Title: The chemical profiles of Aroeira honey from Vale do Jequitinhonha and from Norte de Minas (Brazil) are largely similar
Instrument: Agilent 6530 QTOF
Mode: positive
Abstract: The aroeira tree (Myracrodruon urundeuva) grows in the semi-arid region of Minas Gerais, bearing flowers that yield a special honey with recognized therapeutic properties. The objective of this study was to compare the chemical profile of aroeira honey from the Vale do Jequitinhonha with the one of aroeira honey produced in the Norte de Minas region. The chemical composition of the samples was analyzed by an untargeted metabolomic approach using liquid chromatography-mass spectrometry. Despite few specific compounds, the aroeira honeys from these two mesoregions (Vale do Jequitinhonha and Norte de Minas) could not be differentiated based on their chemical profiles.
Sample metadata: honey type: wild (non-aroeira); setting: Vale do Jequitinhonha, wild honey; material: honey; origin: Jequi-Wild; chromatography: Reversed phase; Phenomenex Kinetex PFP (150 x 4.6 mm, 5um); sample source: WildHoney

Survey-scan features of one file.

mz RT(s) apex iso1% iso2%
149.061 708 2.0e3 - -
105.072 708 1.6e3 - -
143.063 708 1.2e3 - -
336.108 708 1.1e3 - -
383.143 708 1.1e3 - -
369.062 708 2.1e3 - -
237.111 708 2.1e3 - -
191.003 708 1.8e3 - -
391.174 708 1.6e3 - -
151.112 708 1.4e3 - -
137.965 708 1.1e3 - -
163.041 708 1.1e3 - -
685.364 708 1.0e3 - -
262.239 709 3.4e3 27 -
241.944 709 2.1e3 - -
135.045 709 1.8e3 - -
354.174 709 1.4e3 - -
279.121 709 1.2e3 - -
211.063 709 1.1e3 - -
309.125 709 1.0e3 - -
263.127 709 1.0e3 - -
261.134 709 1.0e3 - -
363.179 709 1.0e3 - -
111.045 709 2.8e3 - -
289.100 709 2.3e3 - -
149.096 709 1.6e3 - -
341.153 709 9.9e2 - -
283.086 710 3.4e3 22 -
210.123 710 2.5e3 - -
102.129 710 2.3e3 - -
163.114 710 1.9e3 - -
329.176 710 1.8e3 - -
128.951 710 1.8e3 - -
186.149 710 1.7e3 - -
385.119 710 1.6e3 - -
198.149 710 1.5e3 - -
179.073 710 1.2e3 - -
221.116 710 1.1e3 - -
209.118 710 3.5e3 - -
246.207 710 3.3e3 17 -
210.125 710 2.9e3 - -
191.106 710 2.6e3 - -
181.122 710 2.3e3 - -
153.130 710 1.8e3 - -
253.105 710 1.6e3 - -
136.022 710 1.3e3 - -
245.081 710 1.3e3 - -
179.106 710 1.2e3 - -
223.065 710 1.2e3 - -
179.144 710 1.2e3 - -
391.137 710 1.0e3 - -
283.115 710 9.5e2 - -
315.107 711 2.0e3 - -
235.094 711 1.4e3 - -
161.061 711 1.3e3 - -
261.044 711 1.1e3 - -
135.115 711 1.1e3 - -
243.158 711 2.2e3 - -
355.172 711 1.9e3 - -
299.058 711 1.1e3 - -
133.067 711 1.1e3 - -
349.187 711 1.0e3 - -
428.232 712 3.5e3 40 -
331.107 712 1.7e3 - -
211.091 712 1.4e3 - -
160.991 712 1.2e3 - -
127.040 712 1.1e3 - -
149.114 712 9.8e2 - -
255.121 712 1.6e3 - -
139.007 712 1.6e3 - -
264.102 712 1.3e3 - -
249.042 712 1.3e3 - -
425.218 712 1.1e3 - -
135.119 712 1.0e3 - -
139.112 712 9.7e2 - -
109.075 713 1.8e3 - -
275.121 713 1.8e3 - -
309.201 713 9.5e2 - -
123.099 713 4.0e3 - -
108.081 713 3.2e3 - -
581.278 713 2.9e3 28 -
348.123 713 2.0e3 - -
334.164 713 1.1e3 - -
223.131 713 1.1e3 - -
305.154 713 1.0e3 - -
159.084 714 1.9e3 - -
128.952 714 1.5e3 - -
287.145 714 1.5e3 - -
249.152 714 1.3e3 - -
162.113 714 1.0e3 - -
253.141 714 3.4e3 27 -
118.087 714 3.3e3 - -
213.149 714 3.2e3 - -
249.146 714 1.5e3 - -
105.034 714 1.4e3 - -
223.097 714 1.4e3 - -
170.997 714 1.1e3 - -
399.170 715 9.8e2 - -
195.137 715 9.9e2 - -
201.124 716 1.4e3 - -
217.105 716 1.4e3 - -
277.101 716 1.1e3 - -
167.035 716 1.0e3 - -
249.111 716 3.4e3 - -
268.066 716 2.1e3 - -
279.063 716 1.7e3 - -
136.113 716 1.6e3 - -
251.120 716 1.5e3 - -
233.110 716 1.4e3 - -
201.017 716 1.2e3 - -
373.185 716 1.1e3 - -
421.209 716 1.0e3 - -
325.162 717 2.1e3 - -
119.086 717 1.5e3 - -
441.803 717 1.4e3 - -
334.154 717 1.3e3 - -
144.101 717 1.2e3 - -
267.156 717 1.2e3 - -
193.158 717 1.1e3 - -
204.889 717 1.1e3 - -
243.120 717 1.0e3 - -
315.215 717 3.2e3 - -
405.246 717 2.8e3 - -
163.075 717 2.7e3 - -
135.081 717 2.4e3 - -
191.072 717 1.1e3 - -
221.121 717 1.0e3 - -
349.097 718 3.4e3 25 -
247.132 718 3.4e3 - -
315.156 718 2.2e3 - -
153.092 718 2.1e3 - -
325.125 718 1.7e3 - -
205.123 718 1.5e3 - -
137.097 718 1.5e3 - -
207.101 718 1.4e3 - -
245.078 718 1.2e3 - -
151.074 718 1.0e3 - -
181.086 718 3.3e3 - -
287.128 718 2.5e3 - -
273.172 718 1.4e3 - -
303.141 718 1.2e3 - -
163.116 718 9.8e2 - -
445.796 719 2.7e3 42 -
123.116 719 1.6e3 - -
133.050 719 1.5e3 - -
145.065 719 1.3e3 - -
323.141 719 1.3e3 - -
281.043 719 1.2e3 - -
109.028 719 1.1e3 - -
135.118 719 1.0e3 - -
201.123 719 1.9e3 - -
128.953 719 1.4e3 - -
176.987 719 1.2e3 - -
177.128 719 1.2e3 - -
361.100 719 9.8e2 - -
313.125 720 3.1e3 22 -
376.199 720 2.5e3 - -
244.943 720 1.8e3 - -
368.069 720 1.3e3 - -
394.302 720 1.1e3 - -
134.893 720 1.0e3 - -
116.071 720 9.8e2 - -
450.246 720 2.7e3 - -
150.127 720 1.7e3 - -
114.093 720 1.3e3 - -
149.096 720 1.2e3 - -
365.115 720 1.2e3 - -
355.176 720 1.1e3 - -
334.161 720 1.1e3 - -
167.036 720 1.1e3 - -
251.127 720 1.0e3 - -
273.136 721 1.5e3 - -
105.069 721 1.3e3 - -
217.106 721 1.3e3 - -
241.090 721 1.2e3 - -
116.977 721 1.1e3 - -
457.188 721 1.0e3 - -
158.154 721 3.9e3 - -
353.244 721 2.4e3 30 -
449.791 721 1.9e3 - -
153.131 721 1.2e3 - -
165.091 721 1.1e3 - -
158.190 722 1.1e3 - -
133.099 722 1.0e3 - -
299.093 723 1.2e3 - -
100.956 724 2.4e3 - -
223.131 724 1.6e3 - -
198.148 724 1.9e3 - -
101.964 724 1.5e3 - -
158.998 724 1.1e3 - -
137.132 725 1.3e3 - -
185.042 725 2.3e3 - -
127.038 725 2.0e3 - -
197.079 725 1.8e3 - -
140.963 725 1.5e3 - -
182.963 725 1.5e3 - -
114.067 725 1.2e3 - -
113.060 725 1.2e3 - -
171.101 726 3.1e3 - -
205.086 726 2.2e3 - -
182.985 726 1.9e3 - -
143.001 726 1.5e3 - -
223.098 726 1.5e3 - -
265.070 726 1.5e3 - -
168.982 726 1.3e3 - -
129.100 726 1.0e3 - -
128.143 726 9.7e2 - -
243.089 727 1.8e3 - -
319.114 727 1.1e3 - -
329.170 727 1.1e3 - -
159.085 727 1.0e3 - -
151.035 727 2.3e3 - -
280.163 727 1.9e3 - -
138.090 727 1.8e3 - -
141.090 727 1.6e3 - -
155.107 727 1.6e3 - -
310.088 727 1.4e3 - -
243.085 727 1.3e3 - -
167.106 727 1.2e3 - -
104.071 727 1.1e3 - -
209.078 727 1.1e3 - -
115.958 727 1.1e3 - -
371.167 728 4.0e3 - -
113.964 729 2.6e3 - -
